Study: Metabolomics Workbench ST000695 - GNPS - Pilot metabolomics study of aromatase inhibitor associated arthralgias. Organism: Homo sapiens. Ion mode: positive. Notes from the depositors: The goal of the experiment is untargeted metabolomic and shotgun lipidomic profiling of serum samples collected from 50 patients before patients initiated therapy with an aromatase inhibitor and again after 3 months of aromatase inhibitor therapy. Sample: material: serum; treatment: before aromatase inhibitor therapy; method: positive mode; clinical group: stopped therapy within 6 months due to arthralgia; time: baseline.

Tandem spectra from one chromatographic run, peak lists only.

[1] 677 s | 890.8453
strong (>30%): 591.5665 617.5820 890.8359
medium (5-30%): 575.5053 589.5467 593.5857 603.5309 619.6009 645.6310 873.8289

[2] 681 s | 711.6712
strong (>30%): 59.0638 711.6702
medium (5-30%): 675.6614
weak (<5%): 369.3461

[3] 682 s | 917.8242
strong (>30%): 917.8193
medium (5-30%): 59.0637 577.5246 643.5961 644.6104 646.6087 835.6902 900.8423
weak (<5%): 617.5764 645.6225

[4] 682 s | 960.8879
strong (>30%): 960.8870
medium (5-30%): 575.4989 603.5302 661.6087 663.6241 687.6230
weak (<5%): 577.5125 605.5397 659.5929 689.6439

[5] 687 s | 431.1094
strong (>30%): 195.0356 237.0827
medium (5-30%): 116.9681 431.1125

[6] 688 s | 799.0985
strong (>30%): 217.0168 411.0441
medium (5-30%): 587.0511 605.0708 799.0931

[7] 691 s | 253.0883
strong (>30%): 59.0634 116.9684 195.0360
medium (5-30%): 134.9789 253.0894

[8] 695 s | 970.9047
strong (>30%): 671.6270 673.6437 970.8956
medium (5-30%): 601.5187 697.6378 953.8845
weak (<5%): 369.3479 645.6075 845.5333

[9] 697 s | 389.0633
strong (>30%): 195.0361
medium (5-30%): 116.9684 371.0525 389.0622

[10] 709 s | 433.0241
strong (>30%): 195.0350 238.9996 239.0877 433.0259
medium (5-30%): 116.9679 196.0382 217.0163 237.0809 238.0894 416.2090

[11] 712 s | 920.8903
strong (>30%): 621.6179 647.6303 920.8868
medium (5-30%): 577.5155 619.5994 649.6426 675.6645 776.5719 835.6583 903.8643

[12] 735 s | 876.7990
strong (>30%): 577.5154 603.5292 876.7932
weak (<5%): 575.4970 576.5088 578.5179 579.5246 602.5198

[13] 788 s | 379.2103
strong (>30%): 217.0172 251.2001 326.2317 362.2524
medium (5-30%): 215.1784 233.1894 280.2275 308.2216 318.9840 344.2439

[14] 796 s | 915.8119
strong (>30%): 915.8052
medium (5-30%): 721.5077
weak (<5%): 59.0636 253.0921 833.5879 833.6592

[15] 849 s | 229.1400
strong (>30%): 229.1409
medium (5-30%): 55.0606 59.0628 81.0714 111.0425 127.9580 168.9787 176.1560 187.9880 211.1342

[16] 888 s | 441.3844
strong (>30%): 59.0632 378.1850 383.3076 441.3892
medium (5-30%): 195.0350 217.0186 259.0641 380.9982 381.0092 424.2566

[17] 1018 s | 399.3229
strong (>30%): 399.3224
medium (5-30%): 59.0643 173.0976 217.0169 256.9647 299.1603 338.9592 381.3122
weak (<5%): 296.2935 382.3713

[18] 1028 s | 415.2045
strong (>30%): 107.9671 119.0873 195.0387 217.0179 221.0858 232.9811 293.0049 303.0843 357.1519
medium (5-30%): 234.9060
